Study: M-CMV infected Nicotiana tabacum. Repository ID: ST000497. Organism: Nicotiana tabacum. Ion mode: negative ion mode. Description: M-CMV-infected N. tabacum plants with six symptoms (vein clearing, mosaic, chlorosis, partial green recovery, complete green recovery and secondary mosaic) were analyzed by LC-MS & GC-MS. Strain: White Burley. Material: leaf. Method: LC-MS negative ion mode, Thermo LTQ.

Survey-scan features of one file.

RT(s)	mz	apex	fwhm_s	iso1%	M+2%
317	856.5	1.1e3	3	-	-
317	340.5	1.0e3	8	-	-
317	501.5	9.4e2	3	-	-
317	851.5	9.3e2	3	-	-
317	601.5	5.8e2	3	-	-
317	847.5	2.2e3	14	-	-
317	449.4	2.1e3	2	-	-
317	960.4	1.9e3	7	-	-
317	287.4	1.7e3	6	-	-
317	569.4	1.1e3	5	-	-
317	274.3	1.1e3	4	-	-
317	435.4	9.2e2	16	-	-
317	474.5	8.4e2	3	-	-
317	888.1	8.0e2	7	-	-
317	689.0	7.6e2	3	-	-
318	929.1	4.0e3	2	-	-
318	349.3	3.3e3	2	-	-
318	596.5	3.3e3	2	-	-
318	578.9	3.0e3	3	42	-
318	365.3	2.9e3	3	-	-
318	628.8	2.9e3	3	-	-
318	805.5	2.9e3	8	-	-
318	233.2	2.6e3	2	-	-
318	961.3	2.3e3	3	-	-
318	711.6	1.7e3	5	-	-
318	610.7	1.5e3	2	-	-
318	400.5	1.5e3	6	-	-
318	726.7	1.4e3	5	-	-
318	931.3	1.1e3	4	-	-
318	940.6	9.6e2	3	-	-
318	898.5	9.3e2	5	-	-
318	770.5	8.4e2	4	-	-
318	927.4	8.1e2	6	-	-
318	624.6	7.3e2	5	-	-
318	535.3	7.2e2	3	-	-
318	685.6	3.4e3	7	48	-
318	597.5	3.1e3	5	-	-
318	901.9	2.9e3	3	-	-
318	835.5	1.4e3	4	-	-
318	742.7	6.2e2	4	-	-
319	225.2	3.6e3	4	-	-
319	671.4	2.0e3	2	-	-
319	399.6	1.9e3	4	-	-
319	392.9	1.5e3	5	-	-
319	983.7	6.7e2	2	-	-
319	352.4	2.9e3	2	-	-
319	237.3	2.9e3	3	-	-
319	806.4	1.9e3	10	-	-
319	672.6	1.7e3	6	-	-
319	884.5	1.6e3	5	-	-
319	361.6	1.5e3	4	-	-
319	544.5	1.1e3	3	-	-
319	817.7	9.9e2	14	-	-
319	799.4	8.8e2	9	-	-
319	678.7	7.7e2	4	-	-
320	259.1	3.1e3	3	-	-
320	716.7	2.0e3	5	-	-
320	666.8	1.3e3	7	-	-
320	583.9	4.1e3	3	-	-
320	292.5	1.9e3	6	-	-
320	96.2	1.5e3	4	-	-
320	653.6	1.2e3	6	-	-
320	323.3	3.8e3	8	-	-
320	584.3	3.1e3	4	-	-
320	371.5	2.5e3	5	-	-
320	857.4	1.1e3	6	-	-
320	440.6	1.1e3	7	-	-
321	374.3	3.5e3	4	-	-
321	585.4	2.0e3	4	-	-
321	771.5	1.6e3	3	-	-
321	575.6	1.5e3	12	-	-
321	539.5	1.4e3	4	-	-
321	368.5	1.4e3	9	-	-
321	457.5	1.2e3	5	-	-
321	693.6	1.1e3	8	-	-
321	613.4	4.1e3	4	37	-
321	395.2	4.1e3	2	35	-
321	604.6	3.6e3	1	47	-
321	864.3	1.8e3	4	-	-
321	342.5	1.7e3	2	-	-
321	370.8	1.5e3	4	-	-
321	707.5	1.5e3	6	-	-
321	708.6	1.4e3	2	-	-
321	969.6	1.3e3	6	-	-
321	905.4	1.2e3	3	-	-
321	625.3	1.2e3	10	-	-
321	85.1	1.0e3	57	-	-
322	372.3	3.4e3	5	-	-
322	627.6	3.1e3	3	58	-
322	363.5	2.7e3	3	-	-
322	408.9	2.5e3	5	-	-
322	765.7	2.4e3	7	-	-
322	756.6	2.2e3	3	-	-
322	807.5	1.6e3	9	-	-
322	364.5	1.4e3	5	-	-
322	692.5	1.4e3	2	-	-
322	414.3	1.1e3	3	-	-
322	471.4	9.3e2	4	-	-
322	573.4	2.4e3	9	-	-
322	716.8	2.0e3	3	-	-
322	943.4	1.9e3	3	-	-
322	607.2	1.7e3	2	-	-
322	479.5	1.5e3	7	-	-
322	275.3	1.4e3	4	-	-
322	609.4	1.1e3	6	-	-
322	796.6	8.9e2	6	-	-
322	730.6	7.4e2	2	-	-
323	481.5	3.8e3	3	-	-
323	320.6	1.5e3	5	-	-
323	866.9	1.3e3	5	-	-
323	565.4	1.1e3	2	-	-
323	794.7	1.0e3	6	-	-
323	338.4	4.1e3	2	-	-
323	733.7	4.1e3	4	-	-
323	700.5	4.0e3	2	-	-
323	712.6	3.7e3	3	-	-
323	586.6	3.5e3	2	-	-
323	263.4	2.4e3	2	-	-
323	727.7	2.1e3	8	-	-
323	629.5	1.8e3	2	-	-
323	639.4	1.3e3	8	-	-
323	675.0	1.3e3	4	-	-
323	892.5	1.2e3	3	-	-
324	352.4	4.0e3	3	-	-
324	410.1	2.6e3	3	-	-
324	813.9	2.0e3	3	-	-
324	931.7	1.9e3	2	-	-
324	553.5	1.9e3	5	-	-
324	694.0	1.8e3	3	-	-
324	897.9	1.7e3	3	-	-
324	615.5	1.6e3	5	-	-
324	769.8	1.5e3	4	-	-
324	555.0	6.6e2	6	-	-
324	691.5	4.0e3	6	-	-
324	861.2	2.9e3	3	-	-
324	483.4	2.0e3	3	-	-
324	153.1	1.7e3	3	-	-
324	888.5	1.4e3	2	-	-
324	376.2	3.1e3	2	-	-
324	419.4	1.7e3	9	-	-
324	971.8	1.2e3	5	-	-
325	386.3	4.1e3	3	-	-
325	425.5	3.8e3	3	-	-
325	770.9	3.6e3	3	-	-
325	850.4	2.7e3	6	-	-
325	523.4	1.4e3	3	-	-
325	581.4	1.3e3	7	-	-
325	984.7	1.2e3	7	-	-
325	422.8	1.1e3	3	-	-
325	766.8	8.6e2	7	-	-
325	595.5	4.2e3	3	-	-
325	810.8	2.5e3	3	-	-
325	385.6	2.4e3	2	-	-
325	729.8	2.1e3	6	-	-
325	672.9	2.0e3	3	-	-
325	650.7	2.0e3	2	-	-
325	335.4	2.0e3	10	-	-
325	918.7	1.8e3	6	-	-
325	563.7	1.1e3	3	-	-
325	891.6	1.1e3	12	-	-
325	904.2	9.6e2	4	-	-
325	524.4	8.6e2	4	-	-
326	351.4	3.7e3	4	-	-
326	659.0	2.5e3	4	-	-
326	972.7	2.5e3	3	-	-
326	959.4	2.1e3	13	-	-
326	424.5	1.6e3	3	-	-
326	286.3	1.6e3	3	-	-
326	391.4	1.5e3	8	-	-
326	541.5	1.5e3	6	-	-
326	865.4	1.3e3	8	-	-
326	940.3	1.2e3	5	-	-
326	85.0	1.1e3	2	-	-
326	594.8	1.0e3	2	-	-
326	981.0	3.3e3	3	-	-
326	803.6	2.9e3	14	-	-
326	858.2	1.5e3	2	-	-
326	624.7	1.2e3	3	-	-
326	411.5	4.1e3	3	-	-
326	809.6	2.9e3	4	-	-
326	716.8	2.7e3	3	-	-
326	374.1	2.6e3	2	-	-
326	245.3	1.9e3	1	-	-
326	439.5	1.7e3	7	-	-
326	728.6	1.6e3	6	-	-
326	467.5	1.4e3	8	-	-
326	319.7	1.2e3	5	-	-
326	322.4	1.2e3	2	-	-
327	684.7	3.0e3	12	-	-
327	943.3	2.5e3	2	-	-
327	780.7	1.2e3	7	-	-
327	564.8	1.2e3	7	-	-
327	878.9	5.1e2	4	-	-
327	455.3	4.1e3	2	-	-
327	870.5	3.7e3	2	-	-
327	801.6	1.7e3	4	-	-
327	308.5	1.6e3	3	-	-
327	973.6	1.3e3	4	-	-
327	521.6	1.2e3	12	-	-
328	698.7	2.7e3	4	-	-
328	356.0	1.9e3	4	-	-
328	923.6	1.6e3	9	-	-
328	996.5	1.4e3	3	-	-
328	383.4	1.3e3	5	-	-
328	949.7	1.3e3	4	-	-
328	769.8	1.3e3	4	-	-
328	498.5	1.1e3	3	-	-
328	985.6	1.1e3	7	-	-
328	754.4	2.9e3	9	-	-
328	514.4	2.1e3	5	-	-
328	811.4	1.3e3	4	-	-
329	824.7	3.5e3	10	74	-
329	419.6	3.0e3	16	-	-
329	943.5	2.7e3	7	-	-
329	499.5	2.3e3	3	-	-
329	246.4	2.3e3	1	-	-
329	783.7	2.0e3	6	67	-
329	813.6	1.7e3	4	-	-
329	370.5	1.7e3	4	-	-
329	427.2	1.5e3	6	-	-
329	649.7	1.2e3	4	-	-
329	967.5	1.0e3	4	-	-
329	960.6	9.1e2	5	-	-
329	611.4	2.4e3	4	-	-
329	889.5	1.4e3	8	-	-
329	201.2	1.2e3	3	-	-
329	438.5	1.2e3	8	-	-
329	523.8	1.2e3	4	-	-
329	441.5	8.6e2	3	-	-
330	374.5	4.3e3	4	-	-
330	981.3	4.2e3	7	-	-
330	708.7	3.9e3	7	-	-
330	396.4	3.3e3	2	-	-
330	342.5	2.9e3	2	-	-
330	613.5	2.8e3	2	-	-
330	933.7	2.2e3	7	-	-
330	927.5	2.1e3	6	-	-
330	625.2	2.0e3	2	-	-
330	782.7	1.9e3	5	-	-
330	226.3	1.7e3	8	-	-
330	898.2	1.4e3	6	-	-
330	755.6	1.4e3	3	-	-
330	580.4	1.1e3	4	-	-
330	799.4	1.0e3	4	-	-
330	643.6	9.5e2	2	-	-
330	249.3	3.8e3	5	-	-
330	515.4	2.5e3	3	-	-
330	358.5	2.5e3	9	-	-
330	556.6	2.2e3	2	-	-
330	369.5	2.2e3	4	-	-
330	816.8	1.7e3	5	-	-
330	971.3	1.7e3	9	-	-
330	182.2	1.5e3	12	-	-
330	462.6	1.4e3	4	-	-
330	569.7	1.2e3	5	-	-
330	449.5	1.1e3	7	-	-
330	136.0	1.1e3	4	-	-
330	638.8	4.1e3	4	65	-
330	429.4	2.7e3	3	-	-
330	837.6	2.4e3	3	69	-
330	479.5	2.1e3	4	-	-
330	891.7	1.7e3	8	-	-
330	144.1	1.5e3	15	-	-
330	541.6	1.1e3	4	-	-
331	980.8	3.5e3	3	-	-
331	471.5	3.0e3	4	-	-
331	850.2	2.9e3	2	-	-
331	721.6	2.7e3	6	-	-
331	931.7	1.3e3	6	-	-
331	85.0	1.0e3	4	-	-
331	662.9	3.8e3	3	-	-
331	354.6	3.6e3	7	-	-
331	765.7	3.2e3	7	-	-
331	106.3	2.9e3	3	-	-
331	523.6	2.6e3	8	-	-
331	800.8	2.2e3	5	-	-
331	954.7	1.9e3	5	-	-
331	487.5	1.7e3	4	-	-
331	160.2	1.5e3	7	-	-
331	435.4	1.4e3	11	-	-
331	265.3	1.3e3	10	-	-
331	882.3	1.1e3	4	-	-
332	334.5	3.7e3	23	-	-
332	461.6	3.6e3	6	-	-
332	610.9	3.2e3	3	-	-
332	537.5	3.0e3	8	-	-
332	911.8	2.6e3	1	-	-
332	888.2	2.2e3	4	-	-
332	771.9	2.2e3	5	-	-
332	549.6	2.2e3	4	-	-
332	491.5	2.1e3	2	-	-
332	392.5	2.0e3	4	-	-
332	597.6	1.9e3	6	-	-
332	393.4	1.7e3	3	-	-
332	998.2	1.5e3	3	-	-
332	908.8	1.3e3	3	-	-
332	598.5	1.3e3	5	-	-
332	666.9	3.7e3	4	-	-
332	864.3	3.4e3	5	-	-
332	699.6	3.1e3	5	-	-
332	694.8	2.3e3	5	-	-
332	657.7	2.3e3	2	-	-
332	596.5	2.2e3	7	-	-
332	689.7	2.0e3	6	-	-
332	505.6	1.9e3	4	-	-
332	794.8	1.7e3	4	-	-
332	181.2	1.5e3	7	-	-
332	691.5	1.4e3	2	-	-
332	973.2	1.2e3	4	-	-
332	539.6	6.7e2	5	-	-
333	406.5	4.3e3	21	-	-
333	710.7	4.0e3	8	-	-
333	328.6	3.8e3	10	-	-
333	797.7	2.1e3	10	-	-
333	905.7	2.0e3	3	-	-
333	627.1	1.9e3	6	-	-
333	737.7	1.8e3	7	-	-
333	497.5	1.8e3	8	-	-
333	890.6	1.4e3	6	-	-
333	626.5	1.3e3	2	-	-
333	615.6	1.2e3	3	-	-
333	524.6	1.2e3	4	-	-
333	211.2	1.1e3	3	-	-
333	453.5	1.1e3	8	-	-
333	815.8	3.4e3	3	-	-
333	591.9	3.2e3	3	-	-
333	368.6	3.2e3	7	-	-
333	395.6	3.2e3	2	-	-
333	595.5	3.1e3	6	-	-
333	767.7	2.9e3	4	-	-
333	807.6	2.8e3	11	61	-
333	766.8	2.5e3	6	-	-
333	349.5	2.2e3	13	-	-
333	319.7	1.4e3	7	-	-
333	813.6	1.3e3	7	-	-
333	651.4	1.3e3	2	-	-
333	968.6	2.2e3	5	-	-
333	523.0	1.7e3	7	-	-
333	169.1	1.2e3	6	-	-
334	876.8	3.8e3	6	-	-
334	851.6	2.9e3	2	-	-
334	729.7	1.6e3	2	-	-
334	635.4	1.6e3	2	-	-
334	506.5	1.5e3	5	-	-
334	548.8	1.1e3	4	-	-
334	545.7	6.5e2	6	-	-
334	370.5	2.2e3	4	-	-
334	787.6	1.9e3	2	-	-
334	465.6	1.9e3	13	-	-
334	907.5	1.8e3	9	-	-
334	132.1	1.3e3	7	-	-
334	958.7	1.2e3	5	-	-
335	607.5	2.9e3	3	-	-
335	949.5	1.9e3	4	62	-
335	801.3	1.8e3	3	-	-
335	449.5	1.5e3	7	-	-
335	771.0	1.5e3	2	-	-
335	623.6	1.4e3	3	-	-
335	904.9	9.1e2	3	-	-
335	977.5	7.5e2	2	-	-
335	352.5	3.7e3	2	-	-
335	425.5	3.6e3	4	30	-
335	757.8	2.6e3	3	-	-
335	90.0	1.6e3	5	-	-
335	927.4	1.2e3	4	-	-
335	612.4	1.2e3	4	-	-
336	326.6	4.0e3	3	-	-
336	627.1	3.8e3	3	-	-
336	267.4	3.3e3	2	-	-
336	793.6	3.2e3	11	-	-
336	371.4	2.8e3	4	-	-
336	767.8	1.8e3	4	-	-
336	525.7	1.8e3	3	-	-
336	842.9	1.7e3	4	-	-
336	434.5	1.6e3	5	-	-
336	728.3	1.5e3	2	-	-
336	415.1	1.4e3	3	-	-
336	704.4	1.2e3	3	-	-
336	547.6	1.2e3	6	-	-
336	755.6	1.1e3	8	-	-
336	387.0	1.1e3	7	-	-
336	369.5	3.6e3	3	-	-
336	896.1	1.6e3	5	-	-
336	780.7	1.5e3	7	-	-
336	671.6	1.5e3	10	-	-
336	950.9	1.5e3	5	-	-
336	911.5	9.9e2	4	-	-
337	795.6	3.9e3	10	-	-
337	801.7	2.8e3	6	-	-
337	611.3	2.5e3	9	-	-
337	577.6	2.5e3	5	-	-
337	613.0	2.4e3	2	-	-
337	856.5	2.4e3	4	-	-
337	313.4	2.4e3	3	-	-
337	877.9	2.1e3	5	-	-
337	312.5	2.0e3	8	-	-
337	973.7	1.5e3	3	-	-
337	118.1	1.1e3	6	-	-
337	928.6	9.6e2	5	-	-
337	516.3	7.7e2	5	-	-
